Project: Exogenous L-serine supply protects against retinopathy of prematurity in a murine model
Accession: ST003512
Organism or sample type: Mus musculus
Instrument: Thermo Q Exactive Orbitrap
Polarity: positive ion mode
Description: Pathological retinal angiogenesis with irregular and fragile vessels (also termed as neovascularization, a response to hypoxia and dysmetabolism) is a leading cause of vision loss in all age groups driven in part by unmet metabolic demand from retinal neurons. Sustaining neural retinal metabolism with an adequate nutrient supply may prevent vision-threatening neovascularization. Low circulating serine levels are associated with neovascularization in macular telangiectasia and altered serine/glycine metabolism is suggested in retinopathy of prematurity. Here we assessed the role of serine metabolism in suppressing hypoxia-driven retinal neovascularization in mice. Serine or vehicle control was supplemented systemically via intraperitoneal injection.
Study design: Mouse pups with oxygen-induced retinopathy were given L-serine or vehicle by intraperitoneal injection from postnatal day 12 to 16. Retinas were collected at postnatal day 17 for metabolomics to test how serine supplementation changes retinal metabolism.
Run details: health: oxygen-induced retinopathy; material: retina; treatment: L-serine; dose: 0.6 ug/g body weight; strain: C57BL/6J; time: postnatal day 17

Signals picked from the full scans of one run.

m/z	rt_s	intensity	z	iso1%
428.0354	662	1.3e5	-	-
333.5629	662	7.9e4	-	-
346.1233	662	6.7e4	-	-
422.1045	662	6.3e4	-	-
222.0963	662	4.2e4	-	-
204.0971	662	3.5e4	-	-
246.1075	662	3.3e4	-	-
144.9508	662	2.8e4	-	-
429.2066	662	2.7e4	-	-
280.1016	662	2.2e4	-	-
291.0702	662	2.2e4	-	-
84.0812	663	8.0e4	-	-
213.0973	663	4.9e4	-	-
129.1020	663	4.2e4	-	-
162.1119	663	3.4e4	-	-
223.0804	663	2.2e4	-	-
97.0287	665	1.5e5	-	-
224.0940	665	9.7e4	1	11
143.0505	665	6.5e4	-	-
143.1129	665	6.2e4	-	-
190.1178	665	5.1e4	-	-
384.1488	665	4.6e4	-	-
406.1306	666	1.4e5	1	16
347.0237	666	8.7e4	-	-
144.0781	666	5.4e4	-	-
244.0935	666	4.3e4	-	-
132.0765	666	2.9e4	-	-
158.0806	666	2.7e4	-	-
176.1043	666	2.1e4	-	-
97.0763	667	1.1e5	-	-
197.9877	667	7.3e4	-	-
123.9642	667	5.1e4	-	-
279.0466	667	4.4e4	-	-
175.1488	667	2.8e4	-	-
228.0969	669	1.2e5	1	10
97.9916	669	7.7e4	-	-
197.0888	669	5.6e4	-	-
229.0493	669	4.3e4	-	-
114.0551	669	3.4e4	-	-
239.0004	669	3.1e4	-	-
88.0510	669	3.0e4	-	-
213.0627	669	2.3e4	-	-
250.9868	669	2.2e4	-	-
88.0761	670	9.6e4	-	-
202.0701	670	6.4e4	-	-
90.0553	670	4.3e4	-	-
113.0000	670	3.6e4	-	-
156.0649	670	3.5e4	-	-
120.0475	670	2.8e4	-	-
223.1037	670	2.5e4	-	-
115.0948	670	2.3e4	-	-
146.0919	671	1.5e5	-	-
134.0809	671	1.2e5	-	-
132.0945	671	3.7e4	-	-
116.0477	673	7.1e4	-	-
295.0946	673	6.9e4	-	-
160.1074	673	6.2e4	-	-
83.0608	674	1.1e5	-	-
233.1057	674	8.5e4	-	-
267.1362	674	4.8e4	-	-
252.0348	675	1.2e5	-	-
103.9555	675	1.1e5	-	-
80.9641	675	9.8e4	-	-
688.5861	675	7.9e4	-	-
505.0564	675	5.4e4	-	-
813.5993	675	4.6e4	-	-
298.0346	677	1.5e5	-	-
126.4160	677	7.9e4	-	-
78.3576	677	7.4e4	-	-
251.1059	677	6.4e4	-	-
697.0999	677	6.2e4	-	-
88.4582	677	5.2e4	-	-
69.8929	677	4.8e4	-	-
814.5986	677	4.3e4	-	-
69.8672	677	3.4e4	-	-
128.1067	677	3.4e4	-	-
204.9948	677	3.2e4	-	-
89.0879	677	3.1e4	-	-
413.9971	677	3.1e4	-	-
131.0335	679	2.4e5	-	-
84.0586	679	2.3e5	-	-
129.0207	679	1.6e5	-	-
126.0446	679	1.2e5	-	-
775.1281	679	1.0e5	-	-
85.0418	679	7.3e4	-	-
125.9451	679	6.7e4	-	-
126.0733	679	6.6e4	-	-
353.8345	679	5.6e4	-	-
836.6379	679	4.9e4	-	-
171.0791	679	4.8e4	-	-
887.1263	679	4.7e4	-	-
949.6368	679	4.1e4	-	-
378.0540	679	3.8e4	-	-
117.0659	679	3.5e4	-	-
69.8919	679	3.3e4	-	-
78.3564	679	3.2e4	-	-
684.0441	679	3.1e4	-	-
754.0919	679	2.8e4	-	-
82.5399	679	2.7e4	-	-
108.0318	679	2.3e4	-	-
